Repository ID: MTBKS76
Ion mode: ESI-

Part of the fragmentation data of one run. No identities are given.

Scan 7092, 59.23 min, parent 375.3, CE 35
Peak m/z,Intensity %
239.5,5
242.1,3
285.9,5
288.8,4
291.0,11
298.8,4
305.9,14
306.8,8
316.2,7
317.1,36
328.8,27
330.6,100
331.8,18
332.7,10
355.3,6
356.5,10
357.3,7
358.3,10
373.8,7
375.4,8

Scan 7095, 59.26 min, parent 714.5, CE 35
Peak m/z,Intensity %
255.2,43
256.4,5
277.1,39
278.1,7
279.2,100
280.3,21
452.1,29
453.1,8
473.8,6
646.0,3
671.0,12

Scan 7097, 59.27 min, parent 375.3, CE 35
Peak m/z,Intensity %
162.0,6
219.1,10
246.4,9
276.9,9
280.1,6
290.8,17
306.9,12
308.1,9
311.1,7
317.1,29
318.8,18
326.9,10
328.9,32
329.8,41
330.7,100
331.8,40
332.7,18
339.4,7
357.2,26
358.2,12
359.2,10
360.3,14

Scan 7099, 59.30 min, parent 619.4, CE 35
Peak m/z,Intensity %
255.3,19
307.2,21
348.0,25
372.9,19
403.2,13
421.0,30
445.1,17
478.6,33
483.1,19
483.9,43
541.0,15
549.7,15
550.6,66
551.6,33
560.0,14
571.5,16
572.9,89
573.7,100
597.1,30
598.9,15
600.0,26
617.4,19

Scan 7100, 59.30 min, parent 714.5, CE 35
Peak m/z,Intensity %
255.2,39
256.2,5
277.3,39
278.3,4
279.2,100
280.2,8
452.2,19
453.2,5
646.8,3
668.5,4
671.1,5

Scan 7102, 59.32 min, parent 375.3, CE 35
Peak m/z,Intensity %
163.3,6
218.0,10
238.8,7
245.1,8
246.1,5
289.9,14
291.0,8
294.4,7
304.8,7
305.9,12
306.8,9
313.9,8
316.9,13
328.6,37
329.9,50
330.8,100
331.8,24
332.7,7
356.8,16
357.5,12
359.3,13
375.2,31

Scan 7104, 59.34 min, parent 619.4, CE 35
Peak m/z,Intensity %
203.0,12
374.9,8
383.9,11
409.2,9
445.1,32
465.0,28
480.7,15
483.2,10
483.9,18
516.9,7
530.0,10
549.8,21
550.8,50
551.9,17
552.9,22
571.5,34
573.2,100
574.0,54
575.1,31
596.8,11
599.5,11
601.5,19

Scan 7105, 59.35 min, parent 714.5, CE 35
Peak m/z,Intensity %
255.3,41
256.3,4
277.2,36
278.2,9
279.2,100
280.1,12
449.3,4
452.1,24
453.1,4
457.7,3
459.3,5
666.8,3
667.6,4
671.1,9

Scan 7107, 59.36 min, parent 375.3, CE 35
Peak m/z,Intensity %
153.2,5
186.1,5
201.2,5
203.3,5
239.6,7
245.0,6
248.8,4
270.7,4
274.3,5
286.6,3
307.8,3
313.4,5
317.1,10
318.9,15
328.6,34
329.9,23
330.7,100
331.8,14
341.2,6
356.9,7
358.6,7
375.3,37

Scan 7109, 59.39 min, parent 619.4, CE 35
Peak m/z,Intensity %
325.0,21
353.9,14
390.8,10
398.2,27
422.7,13
437.6,25
439.6,9
452.1,11
459.3,18
460.9,14
463.3,44
483.4,22
550.9,82
551.9,100
572.0,36
573.0,31
573.8,62
577.1,17
584.0,10
588.5,11
599.1,15
602.5,32

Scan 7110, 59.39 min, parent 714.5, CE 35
Peak m/z,Intensity %
255.2,40
256.2,5
277.2,38
278.2,5
279.2,100
280.2,17
452.2,18
453.2,7
668.5,4
669.2,3
670.0,3
671.0,14

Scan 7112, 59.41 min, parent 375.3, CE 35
Peak m/z,Intensity %
121.0,5
221.1,5
233.1,9
246.2,7
246.8,5
262.1,6
288.9,5
291.0,8
302.5,8
306.3,8
316.8,14
319.0,24
328.8,53
329.8,35
330.7,100
331.6,23
332.8,9
337.1,6
354.7,6
358.3,7
373.2,22
375.1,9

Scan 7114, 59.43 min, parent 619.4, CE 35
Peak m/z,Intensity %
220.8,7
296.8,7
325.3,10
410.2,6
439.8,11
462.3,8
462.9,8
464.8,13
482.9,16
484.0,8
549.3,17
551.0,46
551.8,51
559.4,9
571.7,18
572.5,6
573.1,31
573.8,100
574.9,12
576.0,12
594.4,9
600.6,7

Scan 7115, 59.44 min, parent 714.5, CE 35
Peak m/z,Intensity %
255.3,38
256.3,4
277.2,47
278.1,6
279.2,100
280.2,16
452.1,29
453.2,5
459.3,5
476.3,3
666.8,3
671.1,14

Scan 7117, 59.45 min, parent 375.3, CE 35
Peak m/z,Intensity %
185.1,4
218.9,8
239.0,7
254.1,6
275.1,4
286.9,10
290.9,12
298.7,12
306.0,18
307.1,23
317.0,21
328.4,50
329.9,65
331.0,100
331.9,6
332.8,11
339.4,12
340.2,6
355.8,4
358.8,5
359.4,8
375.4,21

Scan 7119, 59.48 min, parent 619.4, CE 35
Peak m/z,Intensity %
218.7,12
233.4,10
264.2,13
270.0,12
377.2,15
410.1,25
445.2,10
464.0,12
483.6,15
490.9,16
505.6,12
536.5,15
550.9,52
551.8,58
558.2,12
571.8,22
572.9,70
573.8,100
577.2,10
595.5,18
599.1,13
601.0,12

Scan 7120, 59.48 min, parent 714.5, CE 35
Peak m/z,Intensity %
255.3,35
256.3,7
277.1,47
278.3,10
279.2,100
280.3,15
452.2,23
453.2,6
666.5,4
667.6,3
671.1,9

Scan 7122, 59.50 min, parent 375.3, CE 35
Peak m/z,Intensity %
151.1,6
219.0,8
220.7,5
271.7,8
281.4,7
283.3,6
286.7,10
291.1,12
292.9,9
306.2,14
307.5,13
316.7,27
319.2,9
328.7,40
329.9,23
330.8,100
331.9,29
332.8,38
347.0,13
357.0,17
357.9,15
375.2,22

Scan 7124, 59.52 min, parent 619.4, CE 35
Peak m/z,Intensity %
361.1,13
407.0,15
450.3,17
461.0,16
483.3,53
484.1,37
505.9,18
528.7,43
536.0,17
546.4,16
549.7,61
550.7,93
551.8,62
552.5,16
559.6,37
571.8,59
572.8,50
574.1,100
575.3,16
599.3,34
601.4,15
602.1,18

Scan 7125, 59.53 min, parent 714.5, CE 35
Peak m/z,Intensity %
255.1,41
256.3,3
277.2,46
278.2,11
279.1,100
280.2,10
452.2,31
453.2,6
476.1,4
656.6,3
670.9,6

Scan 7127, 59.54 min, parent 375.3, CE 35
Peak m/z,Intensity %
162.9,6
220.9,10
221.9,7
232.3,7
240.0,17
256.8,6
286.3,12
289.8,14
291.1,7
310.3,8
316.1,8
317.0,21
328.7,83
330.2,78
330.9,100
331.7,23
332.8,25
339.4,8
341.9,11
357.7,36
361.1,11
375.2,27

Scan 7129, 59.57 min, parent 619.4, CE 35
Peak m/z,Intensity %
220.8,8
334.1,8
361.1,9
438.0,9
444.9,9
464.6,12
474.2,11
482.8,24
483.9,25
484.6,10
528.2,18
537.7,10
549.7,8
551.0,44
551.9,23
553.0,10
562.8,18
572.4,25
573.5,100
574.1,10
597.7,12
600.4,11

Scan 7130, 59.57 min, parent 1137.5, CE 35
Peak m/z,Intensity %
1091.2,100

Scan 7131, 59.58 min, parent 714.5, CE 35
Peak m/z,Intensity %
255.3,39
256.2,6
277.2,38
278.3,8
279.2,100
280.3,28
452.1,21
453.2,6
458.1,3
459.4,4
473.2,3
671.0,6

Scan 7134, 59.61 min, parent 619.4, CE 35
Peak m/z,Intensity %
309.6,8
353.1,20
354.7,7
367.7,7
375.0,9
461.2,8
463.1,38
464.7,17
468.0,9
482.8,20
483.9,21
532.5,10
550.7,17
551.7,42
552.7,14
571.7,12
573.1,100
574.1,55
587.7,29
600.3,10
601.0,10
602.1,12

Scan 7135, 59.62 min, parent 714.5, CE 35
Peak m/z,Intensity %
255.3,43
256.2,6
277.2,43
278.2,12
279.3,100
280.3,15
434.3,4
452.2,22
453.2,4
667.9,4
668.6,3
669.3,3
671.2,12

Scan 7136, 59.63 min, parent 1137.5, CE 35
Peak m/z,Intensity %
1041.1,4
1091.2,100

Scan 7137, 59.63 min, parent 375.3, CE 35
Peak m/z,Intensity %
219.8,10
233.2,7
244.1,6
254.3,6
285.7,7
290.1,8
290.8,11
305.8,11
309.3,8
315.8,9
318.9,15
328.7,50
329.8,71
330.9,100
331.8,19
332.8,21
349.0,8
357.2,6
359.0,8
364.8,6
373.0,11
375.4,23

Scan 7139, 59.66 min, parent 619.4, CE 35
Peak m/z,Intensity %
307.2,19
355.9,13
395.1,13
482.7,27
483.6,33
495.5,15
499.9,14
535.0,19
541.3,15
551.0,63
551.8,49
552.8,22
561.8,18
562.7,20
572.7,22
573.7,100
574.3,14
575.5,14
576.4,18
591.5,14
596.9,15
600.3,20

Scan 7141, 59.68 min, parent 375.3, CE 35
Peak m/z,Intensity %
161.0,8
238.8,11
260.0,5
278.7,12
279.4,10
286.6,11
288.8,5
290.8,11
293.3,21
305.6,6
306.7,26
312.0,8
317.0,35
318.7,5
328.7,100
330.0,83
330.8,87
331.6,37
332.8,33
356.8,15
357.8,8
358.8,14

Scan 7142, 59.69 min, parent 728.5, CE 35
Peak m/z,Intensity %
234.0,4
253.3,4
267.2,100
268.3,8
281.2,42
282.1,4
295.2,8
478.2,24
479.1,6
483.2,4
592.0,5
625.5,4
659.2,78
660.2,37
661.2,3
667.4,8
668.2,12
680.6,4
681.9,6
683.2,6
709.9,42
711.2,5

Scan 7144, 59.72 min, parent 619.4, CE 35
Peak m/z,Intensity %
185.2,15
261.0,13
337.0,14
355.2,17
375.1,13
396.0,12
463.0,43
463.6,16
465.0,36
474.0,13
483.4,37
550.7,80
551.5,76
552.2,23
563.0,20
572.0,63
573.3,93
574.0,100
575.0,15
599.0,23
599.9,29
601.0,18

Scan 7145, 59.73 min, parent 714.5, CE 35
Peak m/z,Intensity %
255.2,46
256.2,7
277.1,53
278.2,14
279.3,100
280.3,18
452.1,35
453.2,5
667.9,5
670.9,13

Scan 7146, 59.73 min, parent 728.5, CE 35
Peak m/z,Intensity %
253.1,4
267.2,100
268.1,8
281.2,56
282.2,4
295.3,3
478.2,11
590.7,5
625.7,4
659.3,67
660.2,31
661.2,9
667.4,10
668.3,10
680.9,6
682.1,7
709.4,7
710.1,16

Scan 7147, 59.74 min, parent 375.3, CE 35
Peak m/z,Intensity %
226.1,7
241.9,5
285.9,5
287.1,7
288.2,8
291.0,11
292.0,12
306.1,6
317.0,6
327.2,4
328.7,58
329.8,33
330.8,100
331.8,13
332.6,11
339.1,8
341.0,7
344.5,4
356.8,7
358.2,13
373.4,10
375.3,19

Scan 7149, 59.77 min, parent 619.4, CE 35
Peak m/z,Intensity %
220.8,13
361.0,16
374.5,11
391.4,12
441.4,10
442.9,10
473.5,18
482.7,29
483.8,24
533.6,16
549.1,16
550.8,67
551.8,33
560.6,16
571.7,12
572.8,42
574.0,100
574.8,11
585.0,24
586.0,11
589.4,12
599.5,10

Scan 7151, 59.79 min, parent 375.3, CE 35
Peak m/z,Intensity %
116.9,12
170.6,11
211.2,9
221.1,13
233.3,15
246.1,10
291.1,22
292.1,16
301.2,7
306.0,36
306.9,10
319.1,9
328.7,75
329.8,51
330.7,100
331.9,23
339.8,8
347.0,9
356.2,33
356.8,7
372.1,7
375.3,29

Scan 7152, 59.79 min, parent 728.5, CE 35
Peak m/z,Intensity %
253.3,5
267.2,100
268.1,11
281.2,39
282.3,8
295.3,7
464.1,5
478.3,17
590.8,4
592.2,5
599.3,4
659.2,53
660.2,17
661.2,12
667.2,13
668.3,7
680.7,7
681.6,5
682.8,4
710.0,20

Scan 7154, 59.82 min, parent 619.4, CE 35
Peak m/z,Intensity %
218.7,24
350.1,15
375.1,18
391.2,19
416.0,19
435.0,17
438.0,19
445.1,46
455.9,18
461.2,21
463.7,17
481.6,16
483.8,43
534.3,17
540.2,17
550.9,100
551.8,34
552.9,18
573.5,72
583.5,23
599.1,31
600.3,56

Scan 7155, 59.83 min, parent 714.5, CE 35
Peak m/z,Intensity %
255.2,44
256.2,4
277.2,39
278.2,9
279.2,100
280.3,20
452.3,26
453.3,6
460.2,3
670.8,4

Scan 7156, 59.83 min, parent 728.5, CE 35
Peak m/z,Intensity %
253.2,4
267.2,100
268.2,16
281.2,47
282.2,5
295.2,4
464.1,7
478.2,17
479.3,6
524.7,3
591.7,3
592.7,5
659.2,65
660.2,29
661.1,10
667.2,7
668.2,12
680.9,4
709.9,15

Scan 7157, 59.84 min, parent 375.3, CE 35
Peak m/z,Intensity %
190.8,7
232.1,14
269.7,8
289.7,15
291.0,28
296.4,10
306.0,26
307.2,22
316.8,15
318.3,17
328.4,59
329.3,35
330.2,75
330.8,100
331.6,13
332.8,14
342.2,11
344.3,11
346.8,8
356.1,15
357.1,29
375.1,25

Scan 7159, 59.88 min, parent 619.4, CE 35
Peak m/z,Intensity %
178.8,13
255.4,17
257.1,15
307.3,17
311.2,24
312.3,24
431.4,22
445.1,22
463.2,20
465.0,54
475.1,16
483.2,38
483.9,26
549.6,25
551.0,100
551.8,90
560.6,20
572.8,54
573.7,58
574.3,17
585.1,21
601.9,14

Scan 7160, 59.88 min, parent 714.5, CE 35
Peak m/z,Intensity %
255.1,42
256.2,8
277.3,51
278.2,5
279.2,100
280.2,15
452.2,23
453.3,7
671.1,12

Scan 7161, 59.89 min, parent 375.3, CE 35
Peak m/z,Intensity %
162.9,6
199.8,11
219.2,5
232.4,6
239.8,5
261.0,6
290.9,16
306.0,16
307.2,11
308.0,18
311.0,8
319.0,18
328.6,30
330.0,45
330.8,100
332.1,12
332.9,10
335.2,6
345.8,8
357.3,7
366.8,5
375.3,16

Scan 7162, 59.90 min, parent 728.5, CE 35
Peak m/z,Intensity %
253.3,5
267.2,100
268.2,15
281.2,47
282.2,6
295.1,7
478.1,6
479.2,4
658.6,4
659.2,60
660.3,21
661.2,6
668.0,16
680.8,5
682.9,5
709.8,20

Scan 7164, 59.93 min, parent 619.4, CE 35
Peak m/z,Intensity %
348.1,21
398.8,22
409.4,16
416.3,21
442.9,18
444.5,17
463.2,35
464.6,42
483.1,77
483.7,21
530.6,55
549.4,21
550.7,100
555.1,25
555.9,23
559.9,17
571.7,85
572.8,100
573.8,88
576.5,17
592.2,23
603.6,17

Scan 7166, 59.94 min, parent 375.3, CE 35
Peak m/z,Intensity %
130.1,6
132.1,6
226.0,6
237.6,6
238.8,22
247.1,6
274.3,5
289.9,13
306.2,34
307.1,18
329.0,41
329.9,43
330.8,100
332.0,28
332.8,13
348.3,7
349.0,8
356.2,6
358.4,18
359.1,18
360.9,6
375.1,33

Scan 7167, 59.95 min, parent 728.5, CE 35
Peak m/z,Intensity %
253.1,4
267.2,100
268.2,13
281.3,60
282.3,11
295.3,6
446.0,3
464.2,4
478.3,16
590.0,3
592.7,4
651.0,4
659.2,70
660.2,29
661.4,9
667.3,8
668.1,17
681.5,5
683.1,4
708.3,5
710.0,29

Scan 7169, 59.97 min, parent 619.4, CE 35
Peak m/z,Intensity %
255.1,13
307.7,21
309.1,22
463.2,15
464.8,16
466.9,19
481.8,13
483.8,53
514.0,23
525.5,21
545.2,12
550.4,36
551.4,100
552.5,29
559.5,23
572.8,86
573.6,38
574.2,62
586.9,24
588.1,13
600.1,44
601.6,21

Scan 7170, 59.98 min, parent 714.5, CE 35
Peak m/z,Intensity %
255.3,37
256.2,5
277.2,39
278.0,6
279.1,100
280.2,11
434.1,4
452.3,21
459.4,3
671.2,10

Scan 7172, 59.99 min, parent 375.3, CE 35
Peak m/z,Intensity %
238.7,13
288.4,12
291.0,40
293.2,20
306.2,52
307.0,25
308.0,13
308.9,16
309.9,17
315.9,14
318.8,21
328.1,22
328.9,68
329.8,100
330.8,99
331.7,17
332.8,45
338.9,16
349.0,12
356.2,31
359.1,35
375.5,16

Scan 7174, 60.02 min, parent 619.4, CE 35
Peak m/z,Intensity %
202.9,59
340.4,37
352.9,51
399.0,39
409.2,46
411.6,29
417.1,30
445.1,42
447.0,38
463.5,33
482.1,34
483.2,30
484.0,55
514.5,44
550.5,68
551.3,53
552.0,65
571.8,33
572.9,76
573.7,100
583.0,46
601.2,61

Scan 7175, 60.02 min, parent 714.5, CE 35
Peak m/z,Intensity %
255.2,40
256.2,6
277.2,46
278.2,8
279.2,100
280.2,15
452.3,18
453.3,6
459.2,5
476.3,3
644.9,3
656.9,4
668.3,3
669.2,4
671.1,6

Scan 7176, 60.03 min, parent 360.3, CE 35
Peak m/z,Intensity %
189.2,5
224.9,7
245.2,4
259.1,6
262.9,6
265.0,9
280.9,4
288.0,4
288.9,6
290.9,100
291.8,14
293.3,26
295.0,5
312.9,8
314.2,80
315.1,10
315.9,7
317.2,12
323.4,7
331.1,5
341.1,37
343.3,15

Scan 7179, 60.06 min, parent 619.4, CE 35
Peak m/z,Intensity %
292.8,8
333.8,8
338.1,8
356.7,11
399.9,12
445.2,11
447.1,20
462.9,15
466.8,9
483.8,24
491.8,12
507.0,10
534.9,14
539.3,16
550.9,49
551.6,48
561.1,14
571.4,8
572.6,36
573.8,100
574.8,9
576.9,12

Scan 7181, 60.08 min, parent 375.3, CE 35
Peak m/z,Intensity %
127.0,7
155.0,8
200.8,9
230.0,8
233.0,16
249.0,17
269.2,9
290.0,13
305.9,47
315.8,14
316.9,41
317.8,11
328.9,100
330.0,29
330.8,94
331.8,33
332.9,17
345.8,9
355.3,22
357.0,21
359.2,20
375.2,21

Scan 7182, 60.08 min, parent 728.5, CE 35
Peak m/z,Intensity %
253.2,5
267.2,100
268.3,14
281.2,58
282.4,8
464.2,7
478.2,20
479.2,4
492.2,3
650.9,4
659.1,68
660.2,25
661.3,9
667.1,4
668.1,8
680.0,4
681.0,3
685.0,4
709.9,24

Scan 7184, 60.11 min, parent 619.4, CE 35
Peak m/z,Intensity %
309.2,7
366.9,7
369.4,8
391.3,10
419.0,8
447.1,20
456.9,6
471.6,8
483.2,17
484.0,28
530.2,7
534.8,9
536.6,6
542.0,7
549.8,13
550.6,7
551.3,23
551.9,20
571.9,7
573.7,100
576.1,5
599.3,7

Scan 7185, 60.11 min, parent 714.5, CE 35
Peak m/z,Intensity %
255.1,46
256.3,4
277.3,41
278.2,9
279.2,100
280.1,12
452.2,26
453.3,3
667.1,4
670.9,9
